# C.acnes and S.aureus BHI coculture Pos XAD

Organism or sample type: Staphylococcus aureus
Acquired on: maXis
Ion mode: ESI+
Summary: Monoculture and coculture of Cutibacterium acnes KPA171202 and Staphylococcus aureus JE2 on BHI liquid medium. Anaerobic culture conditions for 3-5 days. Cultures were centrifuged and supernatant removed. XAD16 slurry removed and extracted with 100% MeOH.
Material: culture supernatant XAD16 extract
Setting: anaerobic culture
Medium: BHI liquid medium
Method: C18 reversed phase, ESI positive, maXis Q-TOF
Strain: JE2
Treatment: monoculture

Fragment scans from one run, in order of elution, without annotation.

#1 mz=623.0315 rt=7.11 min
strong (>30%): 229.153 477.988 540.005 558.017 623.032
medium (5-30%): 188.141 201.120 228.134 245.114 281.146 284.123 331.952 351.204 351.959 360.197 369.210 393.972 413.980 415.970 455.989 475.990 541.010

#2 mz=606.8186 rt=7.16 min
strong (>30%): 136.073 230.113
medium (5-30%): 120.077 133.084 155.078 177.109 183.147 213.085 217.131 229.154 231.114 245.126 252.131 337.221 338.227 342.176 344.188 365.217 366.221 472.246 581.345 594.327

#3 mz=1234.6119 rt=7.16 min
strong (>30%): 1234.614
medium (5-30%): 344.178 365.218 440.255 594.329 595.333
weak (<5%): 229.153 230.111 245.122 376.180 398.213 428.215 596.332 610.328 616.305 709.388 924.512 926.486 1022.491 1023.465 1217.611 1218.609

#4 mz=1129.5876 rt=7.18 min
strong (>30%): 446.200 559.287 688.327 689.332 801.413 900.488
medium (5-30%): 221.093 226.117 230.114 244.127 329.182 339.205 344.184 447.204 468.246 560.290 581.319 583.320 802.415 803.434 901.483 902.495

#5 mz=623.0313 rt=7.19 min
strong (>30%): 477.988 540.006 558.017 623.032
medium (5-30%): 133.084 177.107 228.133 229.151 284.122 331.952 351.958 353.957 393.971 413.974 415.969 455.988 457.984 475.993 541.006
weak (<5%): 201.126 245.113 291.938

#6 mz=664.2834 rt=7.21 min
strong (>30%): 136.074 203.102
medium (5-30%): 103.071 120.079 129.088 133.082 137.078 147.096 177.111 183.146 187.103 204.103 215.138 229.153 230.113 244.127 245.123 263.135 280.144 299.112 366.188 662.337

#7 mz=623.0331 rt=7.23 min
strong (>30%): 477.988 540.006 558.016 623.033
medium (5-30%): 133.085 228.134 229.156 269.935 289.940 331.953 351.959 393.969 413.977 415.974 455.989 475.994 541.009
weak (<5%): 245.112 245.936 329.958 351.204 353.953

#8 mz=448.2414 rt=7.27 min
strong (>30%): 133.063 349.171 448.245
medium (5-30%): 119.089 120.079 134.067 159.110 173.099 174.060 176.105 187.106 190.167 193.096 217.084 227.132 228.093 229.156 252.118 290.112 328.133 350.177 432.209

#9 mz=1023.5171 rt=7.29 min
strong (>30%): 1023.519
medium (5-30%): 229.153 245.113 383.227
weak (<5%): 173.089 211.139 217.123 227.102 244.129 326.206 344.178 360.186 384.229 440.253 455.266 583.322 627.354 827.436 828.441 910.438 911.442 1021.483

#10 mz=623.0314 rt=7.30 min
strong (>30%): 477.989 540.006 558.017 623.032
medium (5-30%): 120.080 133.085 229.153 289.941 290.928 331.953 351.957 393.969 413.977 415.974 455.987 457.984 475.991 541.006 621.421
weak (<5%): 177.111 373.959 559.010

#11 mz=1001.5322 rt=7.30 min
strong (>30%): 229.154 383.228
medium (5-30%): 217.133 230.158 245.124 286.172 384.230 399.202 472.241 627.351
weak (<5%): 136.076 155.078 211.142 244.122 252.136 287.178 337.224 344.181 375.192 385.236 473.247 628.350

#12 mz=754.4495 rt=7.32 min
strong (>30%): 244.128 287.210 315.206
medium (5-30%): 169.134 174.127 188.142 229.154 245.133 288.216 316.209 412.259 413.259 440.247 473.277 511.327
weak (<5%): 147.077 183.148 197.126 227.099 441.253 474.273 512.328

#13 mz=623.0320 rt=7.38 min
strong (>30%): 477.987 540.006 558.016 621.419 623.033
medium (5-30%): 289.945 294.160 331.954 351.959 353.954 357.282 393.971 413.977 415.969 455.991 475.995 541.009
weak (<5%): 120.079 229.153 414.969 457.984 559.018

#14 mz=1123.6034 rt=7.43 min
strong (>30%): 295.164 344.179 392.219 472.237 511.289 539.286 540.286 583.324 652.372 653.370 780.429
medium (5-30%): 227.101 314.184 345.182 393.221 454.230 455.222 455.266 512.292 584.331 585.323 781.434

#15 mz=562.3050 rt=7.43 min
strong (>30%): 118.083 199.107 217.132 227.101 229.153 245.129 246.130 295.165 326.169 342.180 344.180 358.208 455.261 486.273
medium (5-30%): 170.117 228.105 229.119 296.162 345.190 392.213 472.291 539.284

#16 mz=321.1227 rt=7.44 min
strong (>30%): 232.099 245.106 246.115 257.104
medium (5-30%): 120.080 121.099 144.078 158.056 191.155 208.033 217.089 218.099 233.102 243.093 247.116 256.106 258.109 259.116 275.118 276.117 285.109 303.114

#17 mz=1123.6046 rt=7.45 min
strong (>30%): 295.164 344.181 392.217 472.239 539.287 583.325 652.369 653.373 780.431
medium (5-30%): 314.190 345.185 393.219 454.229 455.217 455.265 511.290 512.296 540.288 541.291 584.329 585.321 781.433

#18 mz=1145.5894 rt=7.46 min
strong (>30%): 1145.589
weak (<5%): 229.150 244.129 245.112 295.162 326.205 344.182 360.192 392.212 455.259 512.295 539.283 540.286 541.292 579.288 583.322 584.327 588.298 652.372 653.381 780.420 1046.514

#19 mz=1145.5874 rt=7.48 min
strong (>30%): 1145.588
medium (5-30%): 245.112 344.182 583.324
weak (<5%): 215.140 229.155 345.186 392.215 395.220 440.250 472.235 539.272 540.286 555.317 584.322 585.314 652.354 653.382 781.445 798.352 1046.498 1047.533

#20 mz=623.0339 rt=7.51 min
strong (>30%): 477.989 540.005 623.031
medium (5-30%): 287.946 290.927 331.952 351.956 353.955 393.970 413.973 415.969 455.985 475.994 478.987 541.005 558.015
weak (<5%): 120.081 245.938 291.938 333.948 395.967 457.988

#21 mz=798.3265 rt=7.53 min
strong (>30%): 798.328
medium (5-30%): 229.153 244.127 437.191 453.183 459.185 460.188 528.201 574.210
weak (<5%): 183.147 189.084 245.113 372.157 438.194 441.180 556.197 557.187 575.225 711.299 780.324 781.324 795.381

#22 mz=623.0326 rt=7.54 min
strong (>30%): 477.990 540.007 558.014 623.031
medium (5-30%): 229.153 289.944 290.923 331.955 351.958 353.953 393.971 413.974 415.971 437.191 455.990 475.995 478.995 541.008
weak (<5%): 244.131 265.943 395.960 559.014

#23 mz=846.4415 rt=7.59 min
strong (>30%): 119.084 135.079 281.136 415.210 437.192
medium (5-30%): 120.087 136.081 147.063 282.141 416.212 438.194
weak (<5%): 111.043 129.053 173.089 229.152 244.128 245.111 263.128 326.202 417.216 432.239 843.422

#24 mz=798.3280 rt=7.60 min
strong (>30%): 437.193 798.327
medium (5-30%): 213.036 229.153 230.116 335.146 363.143 382.147 438.195 459.183 460.189 556.204 574.211
weak (<5%): 183.148 203.104 244.132 372.154 439.191 528.205 575.215 711.292 780.312

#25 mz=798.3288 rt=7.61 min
strong (>30%): 798.329
medium (5-30%): 229.153 335.149 437.192 459.182 460.189 528.204 556.205 574.206
weak (<5%): 203.103 244.130 245.112 245.127 336.157 360.194 382.151 388.147 411.195 438.190 441.175 575.213 711.293

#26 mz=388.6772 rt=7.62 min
strong (>30%): 136.074 170.058 197.127 203.101
medium (5-30%): 113.070 137.079 141.065 159.072 187.070 188.069 198.127 204.105 213.166 225.121 244.129 255.101 275.152 294.139 337.248 340.146 355.263 366.163

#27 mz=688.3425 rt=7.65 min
strong (>30%): 183.148 211.144 335.149 363.144
medium (5-30%): 116.070 184.153 212.146 229.154 268.070 326.207 336.154 364.146 460.197
weak (<5%): 187.107 203.101 244.131 245.118 269.072 279.091 327.209 365.154 579.282

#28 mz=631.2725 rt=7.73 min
strong (>30%): 229.096
medium (5-30%): 183.091 184.074 188.070 229.155 230.100 241.082 258.108 259.112 276.116 283.142 328.164
weak (<5%): 130.047 147.074 223.068 231.114 240.098 255.147 259.138 356.162 375.186 485.203

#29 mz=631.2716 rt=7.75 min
strong (>30%): 229.096
medium (5-30%): 147.073 183.093 184.074 188.069 229.152 230.099 241.083 258.107 283.143
weak (<5%): 130.050 183.150 211.144 223.068 231.116 240.102 255.144 257.088 259.113 276.119 328.166 485.202

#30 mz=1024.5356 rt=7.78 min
strong (>30%): 245.112 295.164 392.216 511.290 539.289 540.287 583.325 652.368
medium (5-30%): 296.167 314.186 355.161 356.149 373.171 393.223 455.263 486.264 512.294 541.297 584.324 653.380 780.427 781.438

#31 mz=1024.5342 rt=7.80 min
strong (>30%): 245.113 295.163 392.218 511.288 539.287 540.288 583.323 584.329 652.368
medium (5-30%): 246.115 296.167 314.185 342.181 355.162 356.149 373.169 393.222 455.264 512.295 653.377 780.426 781.434

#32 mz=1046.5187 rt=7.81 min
strong (>30%): 1046.520
medium (5-30%): 344.181
weak (<5%): 200.141 211.140 229.156 230.109 245.112 274.095 295.164 302.173 320.160 326.206 360.195 392.219 440.218 486.237 539.335 540.286 583.333 652.392 678.323 918.491

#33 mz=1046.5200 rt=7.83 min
strong (>30%): 1046.518
weak (<5%): 229.154 230.110 244.124 245.114 274.093 279.137 295.166 342.182 344.182 373.167 455.256 495.187 539.294 540.299 583.319 584.333 586.352 652.379 827.439 849.404 917.480

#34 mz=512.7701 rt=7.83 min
strong (>30%): 245.116 295.165
medium (5-30%): 120.080 148.059 170.115 181.096 199.105 207.112 217.132 218.137 227.099 246.116 283.124 314.189 342.183 355.163 358.213 392.220 427.274 455.264 472.295 486.271

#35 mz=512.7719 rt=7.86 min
strong (>30%): 217.133 245.114 295.165
medium (5-30%): 120.079 148.061 170.118 176.142 209.092 227.100 233.163 242.147 246.123 267.140 283.129 342.185 356.147 358.211 392.220 427.269 455.264 472.285 486.276

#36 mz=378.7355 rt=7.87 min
strong (>30%): 176.142
medium (5-30%): 130.049 147.074 169.132 177.143 227.101 234.148 244.128 289.227 317.219 318.227
weak (<5%): 120.081 121.087 170.139 178.146 188.143 197.128 211.144 245.135 266.136 290.224 377.233

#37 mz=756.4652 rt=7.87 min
strong (>30%): 244.128
medium (5-30%): 169.132 176.142 197.127 229.152 245.132 289.228 317.220 414.275 440.252
weak (<5%): 147.074 177.144 187.105 198.128 227.102 290.231 318.226 326.199 344.177 415.278 441.246 513.347

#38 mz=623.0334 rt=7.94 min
strong (>30%): 477.988 540.006 623.033
medium (5-30%): 174.127 229.150 248.982 287.948 289.943 331.952 333.947 351.961 393.969 413.976 415.971 455.986 457.984 475.995 541.013 558.016
weak (<5%): 371.969 416.956 542.010

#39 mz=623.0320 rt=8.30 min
strong (>30%): 477.989 540.005 558.013 623.032
medium (5-30%): 186.122 289.941 290.931 291.939 331.954 351.956 352.952 353.954 393.968 395.960 413.974 415.970 455.987 475.991 541.013
weak (<5%): 229.152 287.946 329.956

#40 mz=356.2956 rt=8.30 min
strong (>30%): 282.103 310.095
medium (5-30%): 119.049 133.064 138.056 147.080 149.064 150.062 158.058 183.089 212.143 225.103 225.153 229.071 311.100 312.100 328.111 329.112
weak (<5%): 121.088 183.051 283.100 284.081

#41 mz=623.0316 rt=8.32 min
strong (>30%): 477.991 540.004 558.017 623.034
medium (5-30%): 229.152 289.941 290.923 331.951 333.947 349.964 351.956 352.947 373.963 393.967 413.975 415.969 455.984 457.985 475.994 541.005 559.020 621.423

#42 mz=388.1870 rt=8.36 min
strong (>30%): 183.091 184.075 229.097
medium (5-30%): 116.071 130.063 146.057 156.079 171.013 185.081 188.073 213.127 230.102
weak (<5%): 149.069 157.077 175.086 194.061 195.060 207.042 212.062 231.118 240.061 260.140

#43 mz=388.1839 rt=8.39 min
strong (>30%): 184.075
medium (5-30%): 130.063 146.054 156.082 159.092 183.090 185.075 188.067 229.097 240.078
weak (<5%): 97.011 99.079 120.081 129.067 131.068 144.084 171.014 211.082 212.066 234.106 259.087 275.106

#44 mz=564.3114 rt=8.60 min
strong (>30%): 245.113
medium (5-30%): 116.069 148.061 174.128 229.152 230.114 246.118 257.140 273.200 281.299 282.282 283.281 299.305 301.189 309.323 310.311 327.335 342.174 358.211 427.269 455.269 457.267

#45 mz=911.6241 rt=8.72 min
strong (>30%): 911.634
medium (5-30%): 192.102 223.141 230.114 244.132 276.075 287.132 302.150 334.114 350.159 359.195 360.189 408.181 411.140 423.151 428.223 517.190 539.327 587.552 685.332 892.434
weak (<5%): 118.086

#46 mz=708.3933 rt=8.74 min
strong (>30%): 244.129
medium (5-30%): 130.048 140.067 147.073 155.079 183.152 187.102 197.124 198.121 229.154 230.116 241.148 245.131 324.130 343.190 366.204 367.210 428.211 451.295 452.304
weak (<5%): 392.226 439.151

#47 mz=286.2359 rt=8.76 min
strong (>30%): 110.070 155.019 171.011
medium (5-30%): 95.083 116.073 121.013 130.055 137.007 146.059 153.002 156.101 156.994 157.022 157.999 170.968 172.014 173.128 178.132 180.015 207.150 223.152 238.103

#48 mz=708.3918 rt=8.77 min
strong (>30%): 244.129
medium (5-30%): 147.074 148.071 197.127 227.101 229.152 245.132 269.150 294.147 338.202 366.201 437.186
weak (<5%): 201.125 215.142 247.106 267.081 324.135 328.141 440.164 451.288 548.234 706.293

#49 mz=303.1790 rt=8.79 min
strong (>30%): 171.013
medium (5-30%): 121.013 155.018 172.010 221.101 237.098 303.176
weak (<5%): 120.080 137.007 138.005 153.002 154.005 156.019 171.066 173.013 189.027 192.015 203.091 219.089 222.109 223.096 238.092

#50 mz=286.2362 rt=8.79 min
strong (>30%): 171.013
medium (5-30%): 137.006 155.018 172.014 172.998 173.012 237.096
weak (<5%): 110.067 116.068 120.991 121.012 132.098 139.025 153.002 156.019 156.997 169.033 189.025 219.085 221.106 223.153 251.145

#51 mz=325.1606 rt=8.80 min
strong (>30%): 171.012
medium (5-30%): 137.007 155.017 172.013 179.083 185.070 221.099 237.097 280.142 303.183
weak (<5%): 121.010 130.047 153.004 156.021 156.989 170.978 173.011 181.064 219.089 238.102 281.091 281.142

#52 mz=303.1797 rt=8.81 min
strong (>30%): 171.013
medium (5-30%): 133.031 137.009 150.055 155.019 156.019 172.012 173.017 192.017 221.104 222.101 237.094
weak (<5%): 104.056 106.085 120.074 121.013 133.063 153.000 156.996 188.084 203.093 255.141

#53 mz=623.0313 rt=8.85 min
strong (>30%): 477.990 540.007 623.033
medium (5-30%): 229.152 289.939 290.928 329.959 331.950 351.956 393.970 413.975 415.971 455.988 457.985 475.992 541.007 558.017
weak (<5%): 245.936 291.934 391.972 395.970 478.989

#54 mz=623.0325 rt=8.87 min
strong (>30%): 477.988 540.006 558.016 623.031
medium (5-30%): 269.936 287.948 289.943 329.961 331.951 351.958 353.954 373.963 393.966 413.972 415.971 455.987 457.982 475.993 478.984 541.007 559.016
weak (<5%): 349.958

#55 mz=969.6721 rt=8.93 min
strong (>30%): 969.674
medium (5-30%): 117.091 176.143 183.149 213.123 215.142 223.148 229.150 244.128 261.124 285.093 344.144 366.248 371.117 400.195 427.188 537.197 542.217 556.273 653.222 732.356 967.453

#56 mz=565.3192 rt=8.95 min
strong (>30%): 245.113 282.280 299.303 310.308 342.182
medium (5-30%): 176.141 177.144 209.090 229.107 259.109 281.291 283.276 300.304 303.203 311.313 327.337 328.330 427.273 455.261 456.273 472.299 555.334

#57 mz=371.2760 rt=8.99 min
strong (>30%): 165.067 166.076 261.066 369.124 371.273
medium (5-30%): 144.041 167.078 179.083 181.100 195.078 196.061 197.086 199.111 243.053 251.176 256.132 257.055 262.064 279.079
weak (<5%): 129.064 241.101 294.045

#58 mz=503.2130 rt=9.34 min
strong (>30%): 184.076 229.096
medium (5-30%): 130.067 183.087 185.077 188.069 199.102 230.097 255.145 500.272
weak (<5%): 144.080 159.090 163.066 182.080 211.085 226.081 227.109 257.091 364.187 445.349 485.315 501.320

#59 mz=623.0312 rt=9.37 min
strong (>30%): 477.988 540.006 558.017 620.443 623.032
medium (5-30%): 289.942 290.922 331.952 351.960 353.956 393.971 413.978 415.972 455.985 457.983 475.991 478.986 541.008 619.438 621.447
weak (<5%): 292.922 373.965

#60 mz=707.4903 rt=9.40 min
strong (>30%): 707.492
weak (<5%): 147.076 197.130 244.128 364.185 505.335 606.279 705.343

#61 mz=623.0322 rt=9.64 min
strong (>30%): 477.991 540.008 558.017 623.034
medium (5-30%): 269.934 289.940 331.954 351.958 393.969 395.969 413.976 415.971 455.987 475.993 478.976 541.008 619.444 620.440
weak (<5%): 287.948 311.950 391.974 457.983

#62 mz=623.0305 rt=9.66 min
strong (>30%): 477.990 540.006 558.016 623.033
medium (5-30%): 331.951 351.958 373.965 393.968 395.964 413.973 415.972 455.988 457.983 475.990 541.003 619.444 620.445
weak (<5%): 287.943 289.941 291.937

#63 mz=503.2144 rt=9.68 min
strong (>30%): 184.075 229.096
medium (5-30%): 130.063 183.090 185.078 188.070 230.100 501.371
weak (<5%): 146.059 156.083 185.105 199.105 209.051 211.084 237.051 247.127 255.154 257.089 265.127 283.147 311.138 328.168
